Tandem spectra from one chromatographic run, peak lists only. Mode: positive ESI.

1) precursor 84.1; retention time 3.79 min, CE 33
> 83.9 | 1.00
> 83.0 | 0.03

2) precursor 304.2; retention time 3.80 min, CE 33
> 286.8 | 1.00
> 286.0 | 0.07
> 285.1 | 0.04
> 271.1 | 0.03
> 199.1 | 0.18

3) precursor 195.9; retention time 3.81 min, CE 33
> 181.8 | 0.06
> 178.0 | 0.06
> 177.1 | 0.05
> 163.9 | 1.00
> 163.0 | 0.18

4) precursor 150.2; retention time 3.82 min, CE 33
> 150.0 | 1.00
> 148.1 | 0.01
> 133.2 | 0.03
> 132.0 | 0.23
> 131.0 | 0.20
> 130.1 | 0.03
> 123.0 | 0.10
> 121.9 | 0.05

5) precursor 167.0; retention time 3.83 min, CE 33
> 152.9 | 0.10
> 150.0 | 1.00
> 149.0 | 0.23
> 147.9 | 0.10
> 139.0 | 0.05
> 138.0 | 0.07
> 135.0 | 0.96
> 123.0 | 0.04
> 120.9 | 0.14
> 119.9 | 0.16
> 83.9 | 0.03

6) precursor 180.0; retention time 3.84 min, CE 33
> 162.9 | 1.00
> 161.1 | 0.04
> 135.0 | 0.04
> 134.0 | 0.17
> 133.0 | 0.21
> 132.2 | 0.07

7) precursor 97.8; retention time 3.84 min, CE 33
> 97.9 | 1.00
> 69.9 | 0.01
> 68.9 | 0.02

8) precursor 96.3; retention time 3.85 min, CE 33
> 95.9 | 1.00
> 94.8 | 0.32

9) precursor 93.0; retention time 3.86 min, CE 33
> 92.9 | 1.00
> 73.9 | 0.01
> 60.8 | 0.02

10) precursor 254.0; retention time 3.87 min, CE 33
> 236.9 | 1.00
> 148.9 | 0.03

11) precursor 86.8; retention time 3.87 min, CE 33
> 86.9 | 1.00
> 68.9 | 0.01

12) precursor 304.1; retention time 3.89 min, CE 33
> 286.9 | 1.00
> 285.9 | 0.04
> 285.3 | 0.05
> 199.0 | 0.18

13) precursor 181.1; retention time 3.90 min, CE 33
> 163.1 | 0.20
> 162.1 | 0.05
> 149.0 | 0.03
> 135.0 | 0.23
> 134.0 | 1.00
> 133.1 | 0.66
> 132.2 | 0.05

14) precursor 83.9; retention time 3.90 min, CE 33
> 83.9 | 1.00
> 83.0 | 0.04

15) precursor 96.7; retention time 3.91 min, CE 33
> 96.9 | 1.00
> 69.0 | 0.01

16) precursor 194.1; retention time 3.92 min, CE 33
> 167.0 | 0.12
> 166.0 | 1.00
> 165.1 | 0.04

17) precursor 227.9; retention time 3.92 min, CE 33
> 211.1 | 1.00
> 209.1 | 0.03

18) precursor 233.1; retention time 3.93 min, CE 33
> 218.3 | 0.06
> 216.1 | 0.32
> 215.1 | 1.00
> 214.4 | 0.81
> 201.1 | 0.23
> 200.1 | 0.20
> 198.0 | 0.35
> 197.1 | 0.18
> 196.1 | 0.08
> 188.2 | 0.06
> 187.0 | 0.14
> 186.1 | 0.07
> 183.0 | 0.06
> 173.1 | 0.12

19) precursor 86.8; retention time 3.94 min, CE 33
> 86.9 | 1.00
> 85.8 | 0.80

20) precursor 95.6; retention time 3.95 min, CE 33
> 95.9 | 1.00
> 94.9 | 0.69

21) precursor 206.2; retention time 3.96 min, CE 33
> 189.0 | 1.00
> 187.1 | 0.05

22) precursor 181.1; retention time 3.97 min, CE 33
> 163.1 | 0.29
> 162.2 | 0.07
> 148.9 | 0.05
> 135.1 | 0.23
> 134.1 | 1.00
> 133.0 | 0.62
> 132.0 | 0.04

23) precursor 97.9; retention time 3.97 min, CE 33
> 98.0 | 1.00
> 69.0 | 0.02
> 54.7 | 0.01

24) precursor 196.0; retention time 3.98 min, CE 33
> 164.0 | 0.34
> 163.1 | 0.07
> 150.0 | 1.00
> 149.3 | 0.08

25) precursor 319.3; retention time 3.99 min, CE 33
> 303.6 | 0.15
> 302.2 | 0.91
> 301.2 | 0.97
> 300.3 | 1.00
> 299.5 | 0.40
> 290.3 | 0.31
> 288.2 | 0.20
> 287.1 | 0.31
> 286.1 | 0.19
> 283.1 | 0.20
> 274.3 | 0.23
> 273.4 | 0.27
> 261.2 | 0.17
> 226.3 | 0.51

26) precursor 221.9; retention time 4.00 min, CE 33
> 205.0 | 0.37
> 204.1 | 0.73
> 203.1 | 1.00
> 194.1 | 0.26
> 192.8 | 0.30
> 190.0 | 0.15
> 189.1 | 0.27
> 180.2 | 0.12
> 179.1 | 0.12
> 178.1 | 0.21
> 175.1 | 0.26
> 165.1 | 0.21
> 163.1 | 0.13
> 161.2 | 0.12

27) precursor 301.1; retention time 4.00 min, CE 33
> 271.3 | 0.09
> 270.4 | 0.06
> 134.0 | 1.00
> 133.1 | 0.88
> 132.4 | 0.13

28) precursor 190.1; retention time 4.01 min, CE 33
> 172.9 | 1.00
> 155.0 | 0.05

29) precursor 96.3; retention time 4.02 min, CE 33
> 95.9 | 1.00
> 95.0 | 0.31

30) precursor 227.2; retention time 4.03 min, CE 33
> 210.1 | 0.04
> 209.1 | 0.76
> 196.1 | 0.04
> 195.1 | 1.00
> 181.0 | 0.04
> 180.0 | 0.29

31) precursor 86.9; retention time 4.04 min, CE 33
> 86.8 | 1.00
> 85.9 | 0.69

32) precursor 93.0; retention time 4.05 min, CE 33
> 93.0 | 1.00
> 91.3 | 0.01
> 60.9 | 0.01

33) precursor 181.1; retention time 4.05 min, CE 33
> 164.0 | 0.03
> 163.0 | 0.20
> 162.0 | 0.04
> 149.0 | 0.04
> 135.0 | 0.24
> 134.0 | 1.00
> 133.0 | 0.62
> 131.9 | 0.04

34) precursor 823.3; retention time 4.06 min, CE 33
> 805.4 | 1.00
> 791.3 | 0.49
> 790.6 | 0.09
> 773.4 | 0.25
> 700.4 | 0.36
> 668.5 | 0.13
> 660.3 | 0.36
> 659.3 | 0.68
> 643.4 | 0.18
> 628.4 | 0.16
> 627.3 | 0.26
> 611.3 | 0.10
> 538.2 | 0.98
> 506.2 | 0.17

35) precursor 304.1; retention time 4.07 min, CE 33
> 286.8 | 1.00
> 285.2 | 0.05
> 198.9 | 0.17

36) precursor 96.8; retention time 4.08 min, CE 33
> 97.0 | 0.57
> 95.9 | 1.00

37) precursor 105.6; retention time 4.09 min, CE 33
> 105.9 | 1.00
> 89.0 | 0.02
> 87.8 | 0.06
> 86.8 | 0.02
> 76.9 | 0.01
> 72.9 | 0.01
> 59.9 | 0.03
> 59.1 | 0.01

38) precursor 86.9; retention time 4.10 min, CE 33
> 86.9 | 1.00
> 68.9 | 0.01

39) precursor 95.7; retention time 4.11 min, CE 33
> 96.0 | 1.00
> 94.9 | 0.59

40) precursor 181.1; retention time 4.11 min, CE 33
> 163.0 | 1.00
> 134.0 | 0.09
> 133.0 | 0.07

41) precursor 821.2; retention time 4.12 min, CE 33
> 803.4 | 0.26
> 789.5 | 0.07
> 659.3 | 1.00
> 641.4 | 0.23
> 627.3 | 0.44
> 583.4 | 0.05
> 303.2 | 0.07

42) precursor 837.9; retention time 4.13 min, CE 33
> 820.5 | 0.19
> 819.6 | 0.55
> 818.7 | 0.24
> 806.7 | 0.32
> 805.4 | 0.63
> 804.6 | 0.37
> 768.8 | 0.09
> 714.4 | 1.00
> 682.5 | 0.17
> 676.3 | 0.12
> 675.3 | 0.19
> 674.5 | 0.11
> 656.6 | 0.09
> 643.5 | 0.21

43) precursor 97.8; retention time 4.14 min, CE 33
> 98.0 | 1.00
> 68.9 | 0.02
> 54.8 | 0.02

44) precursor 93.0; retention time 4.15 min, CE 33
> 92.9 | 1.00
> 74.9 | 0.02
> 64.5 | 0.01
> 60.6 | 0.02

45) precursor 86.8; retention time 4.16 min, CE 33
> 86.8 | 1.00
> 69.0 | 0.01

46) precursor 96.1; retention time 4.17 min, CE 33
> 95.9 | 1.00
> 94.9 | 0.55

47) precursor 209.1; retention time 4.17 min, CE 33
> 191.0 | 1.00
> 173.1 | 0.08
> 153.1 | 0.09
> 152.5 | 0.03
> 135.1 | 0.14
> 123.0 | 0.07
> 108.9 | 0.32

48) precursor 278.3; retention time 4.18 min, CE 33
> 234.2 | 0.18
> 233.1 | 1.00
> 191.2 | 0.10
> 155.0 | 0.09
> 117.0 | 0.18
> 104.9 | 0.15
> 90.9 | 0.14

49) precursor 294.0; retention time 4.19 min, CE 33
> 277.2 | 1.00
> 276.5 | 0.52
> 275.4 | 0.45
> 266.3 | 0.07
> 265.3 | 0.06
> 262.0 | 0.06
> 261.1 | 0.19
> 248.9 | 0.06
> 248.1 | 0.11
> 247.1 | 0.16
> 235.1 | 0.05
> 232.9 | 0.11
> 230.8 | 0.11
> 209.1 | 0.07

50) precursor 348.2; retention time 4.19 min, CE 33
> 331.0 | 1.00
> 313.1 | 0.11
> 209.1 | 0.09

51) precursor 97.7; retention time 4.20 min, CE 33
> 97.9 | 1.00
> 70.0 | 0.01
> 68.9 | 0.01
> 54.8 | 0.02

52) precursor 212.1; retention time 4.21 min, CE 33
> 195.0 | 1.00

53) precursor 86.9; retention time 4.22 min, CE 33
> 86.8 | 1.00
> 69.0 | 0.01

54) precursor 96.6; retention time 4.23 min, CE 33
> 97.0 | 0.85
> 95.9 | 1.00

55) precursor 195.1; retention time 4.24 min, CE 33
> 135.1 | 0.27
> 134.0 | 1.00
> 133.1 | 0.09

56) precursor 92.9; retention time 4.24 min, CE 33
> 93.0 | 1.00
> 75.0 | 0.01
> 61.0 | 0.01

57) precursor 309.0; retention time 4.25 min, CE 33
> 292.1 | 0.03
> 291.2 | 1.00
> 281.0 | 0.08
> 277.2 | 0.06
> 276.1 | 0.03
> 273.2 | 0.19
> 255.4 | 0.04
> 233.1 | 0.35
> 225.2 | 0.05
> 221.1 | 0.04
> 211.1 | 0.03
> 197.2 | 0.03
> 137.0 | 0.04

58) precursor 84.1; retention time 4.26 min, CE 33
> 83.8 | 1.00
> 55.1 | 0.01

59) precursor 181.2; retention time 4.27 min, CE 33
> 163.0 | 0.30
> 162.1 | 0.07
> 148.9 | 0.05
> 135.1 | 0.26
> 134.0 | 1.00
> 133.0 | 0.63
> 132.1 | 0.04

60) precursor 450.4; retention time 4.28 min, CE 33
> 433.3 | 1.00

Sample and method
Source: Nicotiana tabacum
Sample: strain: White Burley; method: LC-MS positive ion mode, Thermo LTQ; material: leaf
Data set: M-CMV infected Nicotiana tabacum
Repository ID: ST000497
